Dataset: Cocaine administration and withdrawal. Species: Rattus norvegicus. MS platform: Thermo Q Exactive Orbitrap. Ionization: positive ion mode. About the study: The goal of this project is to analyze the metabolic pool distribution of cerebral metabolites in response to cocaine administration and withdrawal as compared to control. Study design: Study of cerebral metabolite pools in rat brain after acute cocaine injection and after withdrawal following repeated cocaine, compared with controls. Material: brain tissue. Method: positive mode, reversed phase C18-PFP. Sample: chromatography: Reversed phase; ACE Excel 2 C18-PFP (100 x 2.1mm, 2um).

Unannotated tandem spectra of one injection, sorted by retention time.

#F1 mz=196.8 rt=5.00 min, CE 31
(179.2, 9999),(163.9, 7553),(178.2, 4541),(151.1, 2907),(154.2, 2290),(165.1, 2182),(137.2, 1839),(169.2, 1518),(153.0, 1507),(161.1, 1222),(167.1, 1160),(123.1, 1084),(168.2, 1040),(152.1, 996),(150.1, 929),(135.1, 906),(141.1, 779),(95.2, 758),(109.2, 741),(139.1, 665),(155.1, 564),(138.2, 528),(180.1, 485),(127.2, 483),(136.2, 474),(121.2, 439)

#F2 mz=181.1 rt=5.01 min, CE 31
(134.1, 9999),(133.2, 6274),(135.1, 2214),(163.1, 772),(162.0, 507),(149.1, 501)

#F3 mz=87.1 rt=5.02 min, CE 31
(69.1, 9999),(55.1, 4675),(57.1, 774)

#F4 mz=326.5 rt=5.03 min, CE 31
(326.4, 9999),(186.2, 3369),(250.2, 728),(187.4, 480),(251.2, 197),(309.1, 189),(308.2, 151),(293.1, 136)

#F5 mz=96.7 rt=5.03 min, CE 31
(79.2, 9999),(69.2, 9018),(55.2, 5937),(67.1, 1863),(97.1, 653)

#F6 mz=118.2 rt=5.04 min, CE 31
(72.2, 9999)

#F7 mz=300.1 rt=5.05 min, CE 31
(283.3, 9999),(282.6, 4743),(281.2, 1433),(267.1, 1266),(300.3, 715),(268.0, 707),(199.0, 585)

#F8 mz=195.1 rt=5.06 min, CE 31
(167.1, 9999)

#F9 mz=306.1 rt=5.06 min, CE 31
(288.9, 9999),(271.1, 2423),(288.3, 1723),(145.0, 865),(287.2, 679),(216.4, 597)

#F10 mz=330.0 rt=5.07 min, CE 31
(295.2, 9999)

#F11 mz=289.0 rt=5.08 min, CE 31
(270.3, 9999),(271.2, 2695),(118.2, 1182),(243.1, 1003),(144.1, 768),(257.0, 626),(145.1, 508)

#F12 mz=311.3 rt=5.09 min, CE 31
(311.3, 9999),(293.2, 3164),(278.2, 1841),(279.1, 1405),(282.9, 1304),(266.6, 924),(294.0, 883),(292.0, 787),(267.3, 685),(218.9, 665),(263.7, 603),(167.1, 572),(123.3, 496),(236.1, 460),(172.0, 377),(249.1, 369),(164.5, 350),(237.2, 350),(265.2, 350),(201.2, 342),(248.0, 334),(251.4, 302),(137.1, 287),(169.2, 279),(165.7, 253),(208.7, 253),(271.0, 249),(212.9, 248)

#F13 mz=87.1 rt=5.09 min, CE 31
(69.2, 9999),(55.1, 9950),(57.1, 915)

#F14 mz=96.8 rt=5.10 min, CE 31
(69.1, 9999),(55.2, 8070),(79.2, 4831),(78.5, 1764),(67.1, 1290),(68.0, 788)

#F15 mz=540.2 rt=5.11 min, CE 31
(523.3, 9999),(522.4, 5820),(521.3, 4885),(508.5, 4384),(507.3, 3772),(493.4, 3147),(509.3, 1787),(479.2, 1711),(504.1, 1659),(467.8, 1565),(528.4, 1564),(395.2, 1345),(540.5, 1332),(337.2, 1321),(363.6, 1280),(475.5, 1260),(490.7, 1230),(353.1, 1193),(293.1, 1165),(511.0, 1106),(527.7, 1100),(438.3, 1094),(383.0, 1082),(481.4, 1058),(447.1, 1027),(411.3, 1027),(294.4, 1001),(281.3, 973)

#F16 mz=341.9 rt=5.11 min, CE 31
(325.0, 9999)

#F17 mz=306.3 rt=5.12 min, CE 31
(289.0, 9999),(288.4, 1985),(145.1, 802),(216.9, 517)

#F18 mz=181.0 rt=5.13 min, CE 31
(134.1, 9999),(133.2, 6049),(135.1, 2104),(163.1, 932),(162.1, 549),(149.1, 449)

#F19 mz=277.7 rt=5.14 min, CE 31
(245.0, 9999),(259.2, 8153),(235.2, 7470),(260.1, 6650),(201.2, 4436),(231.0, 2883),(221.1, 2278),(241.2, 2146),(262.9, 1983),(246.0, 1617),(249.0, 1605),(219.2, 1565),(234.1, 1522),(220.2, 1404),(203.2, 1213),(247.0, 1178),(250.1, 1101),(264.0, 1058),(217.1, 1027),(236.3, 989),(204.2, 980),(261.2, 871),(262.1, 851),(242.3, 807),(222.0, 801),(232.1, 800),(113.3, 787),(233.1, 715)

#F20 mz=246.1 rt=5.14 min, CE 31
(229.2, 9999),(228.3, 4863),(227.1, 4055),(213.1, 3315),(199.1, 2990),(214.2, 2649),(201.1, 2229),(203.0, 2051),(215.1, 1970),(200.2, 1708),(156.2, 1313),(217.2, 1216),(175.1, 975),(185.1, 823),(232.0, 783),(237.6, 767),(161.1, 747),(219.1, 731),(231.1, 707),(113.1, 676),(187.2, 673),(171.2, 659),(218.1, 627),(191.2, 596),(202.0, 582),(230.1, 472),(173.2, 467),(177.2, 450)

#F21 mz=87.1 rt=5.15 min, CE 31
(55.1, 9999),(69.1, 8041),(57.2, 862)

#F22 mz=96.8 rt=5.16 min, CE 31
(79.1, 9999),(69.2, 9594),(55.1, 6728),(68.1, 2473)

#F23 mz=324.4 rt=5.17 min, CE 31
(306.3, 9999),(100.1, 3608),(305.3, 3210),(288.4, 2090),(287.3, 2084),(307.3, 1676),(244.2, 1328),(113.2, 1110),(221.3, 1073),(280.2, 848),(261.3, 776),(207.3, 646),(258.3, 646),(262.4, 638),(286.3, 637),(263.3, 569),(259.3, 564),(235.3, 542),(304.4, 523),(239.3, 520),(250.3, 515),(128.2, 486),(225.3, 481),(220.3, 447)

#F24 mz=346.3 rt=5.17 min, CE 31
(329.2, 9999),(328.4, 8129),(313.1, 6454),(297.1, 5239),(314.1, 3462),(327.1, 3056),(311.1, 2893),(315.1, 2051),(241.2, 2047),(299.2, 1650),(242.2, 1487),(316.2, 1428),(301.2, 1039),(237.3, 972),(300.1, 929),(330.9, 922),(191.0, 900),(240.2, 874),(273.2, 844),(310.1, 829),(287.1, 765),(286.3, 749),(265.3, 679),(285.2, 671),(296.4, 666),(262.9, 658),(303.2, 654),(298.3, 635)

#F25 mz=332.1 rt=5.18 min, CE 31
(297.1, 9999)

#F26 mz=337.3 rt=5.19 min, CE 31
(319.1, 9999),(263.2, 8446),(305.2, 3886),(306.6, 1606),(320.9, 1557),(291.0, 1074),(230.7, 1044),(337.4, 1017),(127.1, 957),(281.0, 934),(264.3, 925),(304.1, 920),(290.0, 886),(196.9, 773),(328.3, 713),(293.2, 690),(301.3, 681),(269.3, 667),(292.0, 629),(309.2, 600),(261.6, 572),(320.0, 567),(278.2, 539),(279.2, 535),(310.5, 535),(267.3, 532),(185.0, 518),(118.1, 491)

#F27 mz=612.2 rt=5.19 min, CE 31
(595.2, 9999),(593.2, 4660),(565.3, 4514),(356.0, 2619),(594.2, 2486),(580.5, 2016),(355.1, 1766),(599.5, 1559),(566.4, 1445),(579.3, 1399),(581.5, 1346),(567.4, 1139),(600.4, 1084),(357.1, 1050),(591.9, 951),(539.3, 862),(601.5, 818),(497.2, 809),(431.5, 765),(596.6, 726),(402.1, 707),(351.3, 685),(574.9, 681),(251.6, 671),(540.3, 644),(267.2, 604),(583.4, 593),(430.5, 592)

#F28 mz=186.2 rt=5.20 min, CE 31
(167.1, 9999),(110.1, 9452),(169.1, 8710),(168.3, 5673),(153.1, 3557),(139.1, 2304),(123.2, 2303),(154.1, 2084),(143.0, 1599),(157.1, 1564),(151.1, 1499),(140.0, 1466),(88.1, 1307),(126.1, 1282),(111.1, 1155),(149.2, 1154),(102.1, 1028),(145.2, 856),(125.1, 804),(141.1, 731),(170.2, 727),(158.0, 662),(142.1, 660),(116.1, 623),(129.1, 492),(131.1, 488),(155.2, 456),(85.2, 411)

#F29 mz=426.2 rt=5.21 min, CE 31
(373.2, 9999),(355.3, 2013),(381.1, 1300),(391.2, 953),(390.6, 825),(393.1, 788),(407.2, 667),(394.2, 444),(383.1, 433),(409.3, 422),(408.3, 414),(417.2, 404)

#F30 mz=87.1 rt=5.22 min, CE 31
(55.1, 9999),(69.2, 7543),(57.2, 1130)

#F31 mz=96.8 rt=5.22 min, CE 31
(69.1, 9999),(79.1, 8212),(55.1, 2125),(96.5, 1131),(68.4, 727)

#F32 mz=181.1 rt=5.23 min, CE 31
(134.1, 9999),(133.2, 5971),(135.1, 2439),(163.1, 854),(116.1, 752),(162.0, 513),(132.3, 478)

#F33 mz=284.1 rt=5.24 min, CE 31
(265.2, 9999),(249.0, 6664),(251.1, 4638),(266.0, 4184),(267.0, 3857),(252.1, 1638),(237.0, 1556),(247.3, 1433),(223.1, 1019),(149.1, 1015),(239.1, 965),(224.3, 826),(255.1, 695),(253.1, 657),(175.2, 630),(135.2, 561),(242.2, 529),(193.1, 502),(241.1, 487),(109.2, 480),(238.0, 461),(211.1, 431),(268.2, 425),(177.0, 424)

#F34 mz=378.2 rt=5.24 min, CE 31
(360.9, 9999),(289.0, 3227),(145.0, 2707),(216.7, 1653)

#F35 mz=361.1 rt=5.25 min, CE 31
(361.2, 9999),(343.4, 3056),(328.5, 2319),(342.4, 2157),(216.3, 1401),(333.2, 1390),(329.3, 1269),(359.2, 1007),(291.0, 862),(288.5, 850),(279.3, 827),(289.2, 793),(316.2, 777),(315.4, 724),(303.3, 685),(332.1, 677),(297.8, 656),(305.2, 653),(346.1, 624),(216.9, 615),(358.4, 605),(322.4, 576),(357.5, 552),(145.0, 551),(287.2, 542),(290.2, 540),(177.1, 533),(193.1, 517)

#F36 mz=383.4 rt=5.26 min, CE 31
(383.4, 9999),(364.2, 6562),(365.1, 3010),(350.1, 2203),(311.2, 1847),(293.1, 1771),(119.9, 1321),(326.9, 1313),(312.1, 1067),(366.7, 963),(372.1, 715),(315.1, 619),(147.8, 583),(219.9, 562),(298.9, 516),(291.3, 397),(348.4, 359),(337.2, 359)

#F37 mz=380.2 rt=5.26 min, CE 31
(361.9, 9999),(290.0, 1839),(144.9, 1042),(289.1, 996),(146.0, 710),(216.7, 677),(363.1, 594),(217.7, 542)

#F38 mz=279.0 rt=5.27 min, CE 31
(204.8, 9999),(149.0, 2839)

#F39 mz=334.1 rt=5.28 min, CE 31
(315.1, 9999),(301.2, 9272),(299.2, 7602),(317.2, 6596),(316.2, 6425),(302.3, 5317),(273.1, 5112),(303.1, 5102),(291.1, 4599),(287.1, 4008),(319.4, 3806),(334.2, 3247),(288.1, 3037),(289.1, 2820),(306.2, 2771),(297.3, 2715),(223.1, 2485),(305.0, 2458),(274.2, 2351),(277.2, 2015),(298.3, 1948),(249.2, 1857),(276.4, 1806),(260.3, 1545),(310.3, 1398),(195.0, 1365),(225.3, 1363),(311.4, 1312)

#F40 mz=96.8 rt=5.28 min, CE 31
(69.2, 9999),(79.2, 4277),(55.1, 3593),(67.2, 1742),(78.2, 1014)

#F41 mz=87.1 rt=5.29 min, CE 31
(55.1, 9999),(69.1, 6904),(57.2, 1037)

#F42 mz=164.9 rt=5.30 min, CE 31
(133.0, 9999),(132.0, 4946),(134.0, 1490),(118.0, 761),(147.1, 445)

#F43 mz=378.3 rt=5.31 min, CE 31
(360.9, 9999),(288.9, 3425),(144.9, 2517),(216.7, 1588)

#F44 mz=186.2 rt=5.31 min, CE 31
(169.0, 9999),(110.1, 7626),(167.0, 7035),(168.2, 4631),(153.1, 4235),(123.1, 2820),(154.0, 2281),(151.0, 2013),(139.2, 1432),(126.1, 1390),(140.1, 1311),(157.0, 1199),(111.2, 948),(143.1, 790),(158.1, 716),(141.1, 645),(125.2, 632),(170.0, 591),(149.2, 489)

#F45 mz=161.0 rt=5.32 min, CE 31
(129.0, 9999),(117.1, 932),(143.0, 821),(128.1, 768)

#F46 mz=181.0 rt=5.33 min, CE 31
(134.1, 9999),(133.1, 6772),(135.1, 2054),(163.1, 856),(116.2, 582),(149.1, 542),(162.1, 465)

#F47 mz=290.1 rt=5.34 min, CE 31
(273.1, 9999),(272.4, 2978),(271.2, 1606),(257.1, 1058),(214.9, 680),(232.9, 570),(261.1, 453),(229.0, 435),(254.9, 429),(243.1, 401)

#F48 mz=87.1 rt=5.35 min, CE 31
(55.1, 9999),(69.1, 6230),(57.1, 942)

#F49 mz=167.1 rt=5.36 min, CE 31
(134.9, 9999),(120.1, 875),(149.1, 460)

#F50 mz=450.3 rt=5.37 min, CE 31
(433.0, 9999),(288.9, 4357),(145.0, 1993),(432.3, 1488),(216.7, 1428),(361.0, 1007),(337.2, 879)

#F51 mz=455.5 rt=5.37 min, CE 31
(437.0, 9999),(455.3, 2988),(438.2, 2054),(423.3, 1203),(396.5, 1109),(389.8, 817),(422.1, 786),(445.5, 777),(411.1, 687),(446.4, 616),(441.2, 501),(429.2, 493),(290.4, 491),(383.3, 488),(254.2, 460),(364.4, 424),(295.5, 412)
